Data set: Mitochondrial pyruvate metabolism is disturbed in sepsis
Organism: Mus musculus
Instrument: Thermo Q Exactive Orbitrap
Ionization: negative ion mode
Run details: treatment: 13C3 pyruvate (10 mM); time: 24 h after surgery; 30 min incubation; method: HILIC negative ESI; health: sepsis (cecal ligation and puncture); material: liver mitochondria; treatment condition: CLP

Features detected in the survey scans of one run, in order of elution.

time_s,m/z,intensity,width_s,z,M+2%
1915,99.009,8.7e5,35,-,-
1915,339.324,6.2e5,31,-,-
1915,305.239,6.0e5,6,-,-
1915,417.283,6.0e5,11,-,-
1915,440.348,5.2e5,14,-,-
1915,256.424,5.1e5,7,-,-
1916,414.357,1.5e6,15,-,-
1916,601.410,1.3e6,11,1,-
1916,213.074,6.2e5,9,-,-
1916,302.240,5.7e5,14,-,-
1916,256.243,1.1e6,7,-,-
1917,293.247,9.0e5,13,-,-
1917,589.514,8.7e5,14,-,-
1917,719.463,5.1e5,24,-,-
1917,514.481,5.0e5,11,-,-
1918,602.525,1.6e6,16,-,-
1918,455.420,1.3e6,13,-,-
1918,255.275,9.0e5,14,-,-
1918,255.187,6.2e5,5,-,-
1918,481.329,1.9e6,46,-,-
1918,110.976,1.8e6,178,-,-
1918,369.239,1.6e6,37,-,-
1919,882.517,5.1e5,30,-,-
1919,463.287,5.0e5,13,-,-
1919,425.336,1.5e6,17,-,-
1919,255.244,1.1e6,8,-,-
1919,393.283,8.6e5,271,-,-
1919,486.390,7.3e5,16,-,-
1920,439.316,1.5e6,15,-,-
1920,255.239,3.7e6,9,-,-
1920,255.246,6.5e5,7,-,-
1920,213.074,5.3e5,4,-,-
1921,583.352,1.3e6,198,-,-
1921,426.340,5.3e5,19,-,-
1922,331.265,4.3e6,140,-,-
1922,326.268,1.4e6,13,1,-
1922,473.358,7.3e5,18,1,-
1922,282.250,1.5e7,3,-,-
1922,116.928,1.0e7,64,-,-
1923,212.070,6.9e5,12,-,-
1923,417.323,5.5e5,14,-,-
1923,257.238,5.6e6,6,-,-
1923,568.505,6.5e5,14,-,-
1924,441.368,9.9e5,19,1,-
1925,481.400,1.1e6,16,-,-
1925,213.074,5.6e5,6,-,-
1925,558.401,5.0e5,15,-,-
1926,282.240,5.6e5,14,-,-
1927,537.488,6.2e6,7,1,8
1927,346.284,8.5e5,40,-,-
1928,337.320,3.2e6,16,1,-
1928,764.547,2.6e6,29,1,-
1928,317.223,2.3e6,14,-,-
1928,565.510,1.2e6,12,-,-
1928,381.346,9.4e5,18,-,-
1928,318.226,8.7e5,13,-,-
1928,319.220,7.8e5,13,-,-
1928,532.384,6.1e5,15,-,-
1928,790.563,5.9e5,25,-,-
1928,805.584,5.3e5,14,1,-
1928,116.921,6.1e6,68,-,-
1928,614.525,2.5e6,14,1,-
1928,627.538,2.5e6,14,1,11
1928,727.607,1.6e6,14,-,-
1928,499.329,1.6e6,17,-,-
1928,327.252,1.4e6,14,1,-
1928,673.393,8.2e5,83,-,-
1928,381.171,5.0e5,13,-,-
1930,585.485,6.6e5,12,-,-
1930,800.577,5.9e5,15,1,-
1930,561.304,5.6e5,43,-,-
1930,613.522,5.6e6,15,-,-
1930,391.250,1.4e6,15,1,-
1930,70.314,1.0e6,14,-,-
1930,377.234,8.6e5,14,-,-
1930,284.257,7.0e5,12,-,-
1930,440.373,6.5e5,15,-,-
1930,804.609,5.8e5,14,-,-
1930,397.342,5.4e5,20,-,-
1931,281.239,4.5e6,10,1,-
1931,355.261,1.9e6,13,1,-
1931,728.610,7.3e5,14,-,-
1932,281.255,3.5e6,13,1,-
1932,283.262,2.6e6,25,1,-
1932,341.267,7.4e5,14,-,-
1932,282.258,6.4e5,14,-,-
1933,671.464,1.3e6,57,-,-
1933,427.353,5.1e5,30,-,-
1934,523.374,1.6e6,18,1,-
1934,363.249,1.4e6,17,1,-
1934,393.293,5.1e5,13,-,-
1934,452.276,7.9e6,25,-,-
1934,281.240,4.6e6,7,-,-
1934,775.452,5.4e5,12,-,-
1935,845.530,9.1e5,28,-,-
1935,337.309,8.0e5,27,-,-
1935,672.468,6.7e5,40,-,-
1936,748.519,2.2e6,38,1,-
1937,821.530,2.4e6,22,1,-
1938,453.280,1.9e6,25,1,-
1938,453.368,1.0e6,18,1,-
1938,727.453,7.5e5,10,-,-
1938,747.516,4.8e6,39,-,-
1939,331.262,1.1e7,13,1,3
1939,393.346,1.7e6,18,1,-
1940,602.481,7.8e5,29,-,-
1940,568.505,8.4e5,12,1,-
1942,465.303,5.0e6,14,-,-
1942,417.331,7.0e5,16,-,-
1942,505.344,5.5e5,17,-,-
1943,909.544,5.5e5,37,1,-
1944,466.307,1.4e6,13,-,-
1944,123.012,1.3e6,144,-,-
1946,605.405,1.5e6,12,1,-
1946,469.436,8.1e5,13,1,-
1946,464.104,4.9e5,79,-,-
1947,365.340,9.1e5,41,-,-
1948,297.278,6.1e5,17,-,-
1950,269.247,1.2e7,16,1,2
1950,87.045,1.6e7,3,-,-
1951,299.268,7.6e5,17,-,-
1951,433.355,6.7e5,17,1,32
1951,325.320,5.9e5,18,-,-
1952,457.399,8.4e6,18,1,4
1952,406.306,2.5e6,286,-,-
1952,443.384,7.1e5,41,-,-
1954,455.420,1.4e6,17,1,-
1954,308.266,7.3e6,15,-,-
1954,739.453,5.4e5,13,-,-
1955,329.197,6.3e5,16,-,-
1956,415.304,1.9e6,14,1,-
1956,506.378,1.9e6,157,-,-
1956,534.463,8.3e5,14,1,-
1956,309.269,7.9e5,16,-,-
1957,353.315,4.2e6,14,1,-
1958,469.400,1.2e6,15,1,-
1958,339.299,9.2e5,42,-,-
1958,881.514,7.8e5,27,-,-
1959,478.293,1.9e6,35,1,-
1959,588.430,1.2e6,18,1,-
1961,487.374,1.1e6,21,1,-
1961,513.346,1.6e6,23,-,-
1962,590.445,2.5e6,19,1,-
1962,797.531,1.1e6,30,1,16
1962,540.364,5.6e5,20,-,-
1962,582.377,2.6e6,119,-,-
1962,75.009,1.4e6,2,-,-
1962,432.383,8.5e5,17,1,-
1962,323.305,7.3e5,22,-,-
1962,341.315,6.7e5,16,-,-
1963,401.336,9.2e5,45,-,-
1963,539.369,4.9e5,20,-,-
1964,609.320,6.9e5,17,-,-
1964,515.343,5.2e5,25,-,-
1965,345.280,4.9e6,155,1,-
1965,331.265,4.0e6,87,1,-
1966,98.397,1.1e6,37,-,-
1966,98.396,7.0e5,35,-,-
1966,857.514,9.4e6,28,-,-
1967,463.326,1.6e6,153,-,-
1967,75.009,1.5e6,6,-,-
1967,394.331,7.2e5,16,-,-
1967,789.468,7.1e5,14,1,-
1968,514.349,5.5e5,24,-,-
1969,858.518,4.5e6,27,-,-
1969,583.380,8.0e5,122,-,-
1969,537.390,3.6e6,24,-,-
1971,357.277,2.8e6,16,1,-
1971,553.385,1.4e6,24,-,-
1971,431.339,1.2e6,16,1,35
1971,455.384,6.9e6,18,1,4
1971,395.362,4.8e6,16,1,-
1971,538.393,1.2e6,24,-,-
1971,741.469,1.1e6,14,-,-
1973,335.268,9.7e5,26,-,-
1973,295.262,2.5e6,17,1,-
1973,378.335,9.8e5,19,1,-
1974,438.357,3.1e6,18,-,-
1974,742.472,5.0e5,14,-,-
1975,888.554,1.1e6,42,-,-
1976,346.284,8.6e5,19,-,-
1976,861.545,7.9e5,41,-,-
1976,112.001,6.6e5,322,-,-
1977,833.514,3.4e6,29,-,-
1977,561.438,8.7e5,14,1,-
1978,603.448,1.2e6,17,-,-
1978,439.360,9.0e5,19,-,-
1978,279.242,9.7e5,33,-,-
1979,505.373,6.5e6,159,-,-
1979,469.363,6.9e5,21,1,-
1979,457.363,6.7e5,30,-,-
1980,602.445,3.3e6,17,-,-
1980,560.435,2.4e6,16,-,-
1980,116.928,6.3e6,7,-,-
1981,604.461,8.4e6,18,-,-
1982,436.282,6.4e5,34,-,-
1983,255.232,6.1e6,79,-,-
1983,839.483,2.1e6,16,-,-
1983,424.389,8.5e5,21,1,-
1984,605.464,3.1e6,18,1,-
1985,469.436,1.1e6,16,-,-
1985,840.486,1.1e6,16,-,-
1987,815.483,4.9e6,18,-,-
1989,806.494,3.0e6,33,1,-
1989,669.448,8.1e5,40,-,-
1989,817.489,7.7e5,15,-,-
1989,212.069,5.6e5,63,-,-
1990,526.458,8.9e5,42,-,-
1992,816.487,2.3e6,18,-,-
1992,333.278,9.5e5,17,-,-
1992,492.404,7.3e5,15,-,-
1993,200.858,5.1e5,62,-,-
1994,100.933,1.3e7,21,-,-
1994,698.439,5.1e5,134,-,-
1994,769.489,4.9e5,15,-,-
1994,284.258,5.5e5,55,-,-
1995,212.080,5.0e5,57,-,-
1996,767.484,4.4e6,17,1,-
1996,697.479,6.0e5,42,-,-
1996,791.484,7.0e6,17,1,15
1996,508.348,4.9e5,52,-,-
1997,70.817,7.6e5,17,-,-
1997,316.260,5.0e5,18,-,-
1997,442.388,6.1e5,18,-,-
1998,883.529,1.2e7,26,1,-
1998,567.535,7.4e6,14,-,-
1998,834.525,3.2e6,49,-,-
1998,329.267,1.6e6,17,-,-
1998,343.283,8.5e5,17,1,-
1998,729.623,5.5e5,10,-,-
1998,615.538,1.6e6,18,1,-
1998,319.239,1.2e6,15,-,-
1998,576.457,7.3e5,18,-,-
1999,214.081,5.3e5,150,-,-
2000,568.538,2.9e6,14,-,-
2000,835.529,1.7e6,42,1,-
2000,284.258,6.5e5,21,-,-
2000,574.450,1.3e7,18,1,4
2000,773.531,3.9e6,27,1,13
2000,782.495,3.1e6,28,1,-
2000,429.368,1.6e6,29,-,-
2000,860.533,1.5e6,32,-,-
2000,393.265,9.1e5,17,-,-
2001,629.553,7.7e5,18,-,-
2001,616.461,2.0e6,21,1,-
2002,212.069,6.6e5,18,-,-
2004,283.256,4.6e6,9,-,-
2004,283.271,2.5e6,15,1,-
2004,212.070,8.8e5,17,-,-
2004,283.275,7.1e5,14,-,-
2004,569.542,5.7e5,16,-,-
2005,116.921,4.2e6,85,-,-
2005,365.265,6.9e5,21,-,-
2006,618.476,6.1e6,18,1,4
2006,745.500,3.6e6,28,1,13
2007,859.530,2.9e6,34,-,-
2007,778.593,5.0e5,19,-,-
2008,810.526,6.2e6,48,1,-
2008,743.484,4.5e6,17,1,-
2010,212.069,6.4e5,15,-,-
2012,736.517,1.8e6,17,1,-
2012,134.894,9.0e5,74,-,-
2012,868.507,7.3e5,18,-,-
2012,570.521,5.4e5,49,-,-
2013,99.009,7.6e5,85,-,-
2013,568.505,4.9e5,18,1,-
2013,509.432,5.4e5,26,-,-
2016,812.532,8.4e5,48,-,-
2016,697.437,1.0e6,142,-,-
2016,96.170,4.9e5,15,-,-
2017,843.505,8.7e5,18,-,-
2017,823.546,6.7e5,33,-,-
2019,841.498,5.3e6,20,1,-
2019,213.074,6.5e5,153,-,-
2020,346.284,9.2e5,28,-,-
2020,212.070,6.2e5,14,-,-
2021,90.836,1.9e6,17,-,-
2021,90.836,1.2e6,6,-,-
2022,819.505,7.1e6,21,-,-
2022,762.532,6.2e5,25,1,-
2023,445.352,1.5e6,127,-,-
2024,90.836,2.1e6,16,-,-
2024,820.508,1.5e6,20,1,-
2024,90.948,9.1e5,18,-,-
2024,90.947,5.9e5,17,-,-
2024,427.320,2.4e6,22,1,-
2025,452.384,6.5e5,35,-,-
2026,359.293,9.9e5,20,-,-
2028,492.404,7.3e5,19,-,-
2028,99.009,6.8e5,5,-,-
2029,793.499,7.4e6,21,1,14
2029,554.346,9.3e6,53,1,-
2029,718.313,7.4e5,29,-,-
2029,564.474,6.0e5,38,-,-
2032,405.302,1.1e7,293,-,-
2032,85.503,7.0e5,18,-,-
2033,808.510,6.7e5,35,-,-
2036,212.069,6.6e5,14,-,-
2037,540.330,5.0e5,51,-,-
2037,528.474,2.1e6,55,-,-
2037,580.361,6.4e5,88,-,-
2037,556.352,4.9e5,49,-,-
2038,130.944,1.3e7,6,-,-
2039,212.069,5.3e5,15,-,-
2040,529.477,6.8e5,54,-,-
2040,408.346,5.1e5,17,1,-
2041,468.452,5.4e5,48,-,-
2042,736.490,7.1e5,53,-,-
2042,297.278,5.4e5,20,-,-
2043,760.490,7.3e5,62,-,-
2043,85.029,7.2e5,3,-,-
2044,141.017,9.6e6,3,-,-
2046,130.944,1.2e7,6,-,-
2046,145.014,6.9e5,29,-,-
2046,141.017,9.1e6,2,-,-
2051,578.490,1.5e6,35,1,-
2051,480.308,1.2e6,30,-,-
2051,130.944,1.2e7,7,-,-
2051,147.030,5.6e5,7,-,-
2054,141.017,1.6e7,2,-,-
2054,202.108,9.2e5,36,-,-
2057,234.975,2.8e6,47,1,-
2057,169.017,1.6e6,37,-,-
2057,96.960,1.0e6,34,-,-
2057,147.030,5.4e5,6,-,-
2058,108.996,2.3e6,47,-,-
2059,214.180,1.3e6,45,-,-
2061,87.045,1.5e7,10,-,-
2061,117.056,8.8e5,41,-,-
2064,318.226,5.5e5,46,-,-
2065,155.002,1.8e6,23,-,-
2067,223.019,5.2e6,7,-,-
2068,94.980,6.3e5,27,-,-
2069,302.232,5.0e5,40,-,-
2069,87.045,1.3e7,6,-,-
2070,87.045,1.2e7,3,-,-
2070,113.022,3.8e6,11,1,-
2070,99.009,8.9e5,78,-,-
2071,183.027,5.4e5,23,-,-
2072,181.009,2.5e6,18,-,-
2072,169.012,7.5e5,22,-,-
2073,157.012,5.6e5,23,-,-
2073,166.993,5.0e5,14,-,-
2073,127.001,1.1e7,9,-,-
2073,112.985,1.0e6,40,-,-
2074,99.006,1.2e6,23,-,-
2074,185.043,1.1e6,21,-,-
2074,116.972,7.8e5,21,-,-
2074,235.017,7.2e5,10,-,-
2075,87.045,1.3e7,4,-,-
2075,246.980,8.4e5,10,-,-
2075,317.018,7.3e5,8,-,-
2076,169.048,3.4e6,29,1,-
2076,303.003,1.3e6,8,-,-
2076,248.996,1.0e6,10,-,-
2076,359.028,5.6e5,9,-,-
2076,263.011,5.1e6,12,1,-
2076,345.013,4.8e6,12,1,-
2076,277.027,1.8e6,10,-,-
2076,330.998,1.6e6,9,1,-
2076,251.050,1.2e6,18,1,-
2076,413.001,6.6e5,10,-,-
2076,385.006,6.0e5,9,-,-
2077,127.001,1.1e7,14,-,-
2077,209.004,2.8e6,23,1,24
2078,87.045,1.3e7,6,-,-
2079,333.052,9.6e5,14,1,-
2079,427.017,2.2e6,11,1,-
2079,485.023,9.3e5,12,1,-
2080,415.055,6.0e5,12,-,-
2080,387.024,1.3e7,16,1,2
2080,469.028,5.9e6,14,1,3
2080,373.008,2.9e6,16,1,-
2080,551.031,2.0e6,13,1,5
2080,455.012,1.3e6,14,1,-
2080,509.021,6.7e5,10,1,-
2080,127.996,5.4e5,25,-,-
2081,291.006,4.3e6,19,-,-
2081,143.021,1.2e6,27,-,-
2081,633.034,9.3e5,13,-,-
2081,567.027,7.8e5,12,1,-
2081,537.016,7.1e5,12,1,-
2081,715.036,5.2e5,11,1,-
2082,87.045,1.2e7,5,-,-
2088,130.944,7.4e6,3,1,-
2091,127.001,7.9e6,13,-,-
2092,320.995,5.4e5,21,-,-
2093,201.025,9.7e6,6,-,-
2093,87.045,9.4e6,2,-,-
2093,161.045,5.2e6,20,-,-
2093,235.973,3.6e6,8,-,-
2095,447.033,7.3e5,20,-,-
2096,87.045,8.4e6,3,-,-
2097,299.004,1.9e6,5,-,-
2097,462.087,1.1e6,20,1,-
2098,285.024,7.0e5,19,-,-
2098,283.027,4.9e6,19,-,-
2098,365.029,1.7e6,18,1,14
2103,130.944,8.0e6,13,-,-
2103,161.045,5.2e6,66,-,-
